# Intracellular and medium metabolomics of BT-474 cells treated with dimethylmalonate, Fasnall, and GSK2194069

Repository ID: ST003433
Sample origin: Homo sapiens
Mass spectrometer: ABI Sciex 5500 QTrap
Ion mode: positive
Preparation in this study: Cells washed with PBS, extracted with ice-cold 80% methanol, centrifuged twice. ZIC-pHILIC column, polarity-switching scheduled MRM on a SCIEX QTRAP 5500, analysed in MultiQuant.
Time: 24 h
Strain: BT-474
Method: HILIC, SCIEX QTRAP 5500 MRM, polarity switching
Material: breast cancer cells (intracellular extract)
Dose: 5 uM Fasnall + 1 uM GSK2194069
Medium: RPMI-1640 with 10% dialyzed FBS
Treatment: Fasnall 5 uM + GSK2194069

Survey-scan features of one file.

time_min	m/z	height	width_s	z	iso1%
4.42	86.096	4.9e6	15	-	-
4.42	69.070	3.8e6	15	-	-
5.17	69.070	1.9e4	6	-	-
6.15	122.027	4.8e4	24	-	-
6.35	90.055	5.7e6	19	-	-
6.91	76.039	1.9e6	12	-	-
8.35	60.080	6.9e2	42	-	-
9.97	60.080	1.8e6	27	-	-
10.98	60.080	5.6e4	6	-	-
12.48	60.080	2.2e4	7	-	-
12.67	60.080	1.1e4	6	-	-
12.89	60.080	1.3e3	6	-	-
